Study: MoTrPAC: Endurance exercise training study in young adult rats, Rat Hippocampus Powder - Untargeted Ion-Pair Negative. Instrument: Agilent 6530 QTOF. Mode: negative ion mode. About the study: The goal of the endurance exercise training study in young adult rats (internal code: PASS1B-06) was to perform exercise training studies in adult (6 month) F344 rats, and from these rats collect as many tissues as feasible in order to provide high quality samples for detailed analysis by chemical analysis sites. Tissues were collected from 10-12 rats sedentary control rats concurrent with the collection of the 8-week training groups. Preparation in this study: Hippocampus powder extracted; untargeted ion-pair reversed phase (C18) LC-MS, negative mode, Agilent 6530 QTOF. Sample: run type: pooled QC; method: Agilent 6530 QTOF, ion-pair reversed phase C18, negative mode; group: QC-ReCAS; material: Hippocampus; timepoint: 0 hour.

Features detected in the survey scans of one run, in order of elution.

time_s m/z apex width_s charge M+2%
119 598.959 1.1e3 16 - -
119 710.896 7.5e2 6 - -
119 217.855 6.4e2 13 - -
119 774.924 5.7e2 8 - -
120 714.957 1.3e3 16 - -
120 576.947 1.1e3 13 - -
120 785.006 7.8e2 14 - -
120 146.966 7.8e2 9 - -
120 860.993 7.7e2 12 - -
120 740.945 7.6e2 7 - -
120 741.944 5.9e2 7 - -
121 638.973 2.4e3 13 1 -
121 592.938 1.3e3 9 - -
121 574.964 1.3e3 14 - -
121 662.986 1.1e3 21 - -
121 374.993 1.0e3 14 - -
121 762.962 9.8e2 8 - -
121 816.924 9.6e2 8 - -
121 756.944 9.3e2 8 - -
121 644.987 8.7e2 8 - -
121 464.016 8.6e2 13 - -
121 652.923 8.5e2 4 - -
121 716.948 8.5e2 15 - -
121 632.891 8.1e2 8 - -
121 654.967 7.7e2 5 - -
121 669.004 7.0e2 12 - -
121 790.893 5.8e2 10 - -
121 826.994 5.7e2 14 - -
122 658.948 1.5e3 11 - -
122 516.953 1.2e3 14 - -
122 397.006 1.1e3 9 - -
122 574.951 1.1e3 9 - -
122 738.950 1.0e3 10 - -
122 802.975 9.0e2 18 - -
122 479.006 8.9e2 7 - -
122 838.942 7.8e2 8 - -
122 534.922 7.4e2 15 - -
122 692.919 7.4e2 25 - -
122 1062.025 7.2e2 13 - -
122 422.998 7.2e2 17 - -
122 750.922 7.1e2 9 - -
122 780.956 7.1e2 11 - -
122 694.908 6.5e2 11 - -
122 490.966 6.0e2 9 - -
122 492.961 5.7e2 11 - -
122 657.952 5.7e2 10 - -
122 636.984 5.5e2 6 - -
123 556.971 2.3e3 17 1 52
123 538.999 1.9e3 13 - -
123 217.003 1.4e3 12 - -
123 703.004 1.2e3 14 - -
123 732.932 1.1e3 18 - -
123 680.961 1.1e3 15 - -
123 616.923 1.0e3 14 - -
123 496.980 8.2e2 7 - -
123 590.943 7.9e2 7 - -
123 596.962 7.6e2 9 - -
123 510.933 7.6e2 12 - -
123 682.960 6.6e2 7 - -
123 804.970 6.1e2 10 - -
123 776.906 5.9e2 12 - -
123 704.967 5.5e2 14 - -
124 463.013 2.2e3 15 - -
124 621.002 1.8e3 18 - -
124 580.985 1.6e3 14 - -
124 505.001 1.6e3 5 - -
124 474.968 1.5e3 19 - -
124 480.986 1.5e3 18 - -
124 627.017 1.5e3 10 - -
124 562.988 1.3e3 17 - -
124 796.956 1.3e3 17 - -
124 696.928 1.2e3 12 - -
124 674.939 9.5e2 10 - -
124 878.962 9.4e2 12 - -
124 798.943 8.8e2 16 - -
124 774.914 7.7e2 6 - -
124 779.002 6.4e2 8 - -
125 714.890 1.1e3 6 - -
125 734.928 1.0e3 12 - -
125 456.995 1.0e3 15 - -
125 632.953 9.8e2 11 - -
125 234.975 9.4e2 13 - -
125 564.988 8.0e2 6 - -
125 898.928 7.4e2 9 - -
125 814.939 7.3e2 20 - -
125 610.914 7.3e2 11 - -
125 799.967 6.3e2 5 - -
126 545.015 1.9e3 12 - -
126 576.938 1.2e3 8 - -
127 596.018 7.6e2 7 - -
128 640.970 1.4e3 19 - -
129 749.092 7.2e2 5 - -
130 573.137 1.3e3 11 - -
130 688.058 8.0e2 7 - -
130 620.119 7.1e2 5 - -
131 409.129 1.4e3 9 - -
131 530.184 9.9e2 6 - -
132 491.134 1.5e3 10 - -
132 180.067 1.4e3 8 - -
132 250.952 1.4e3 9 - -
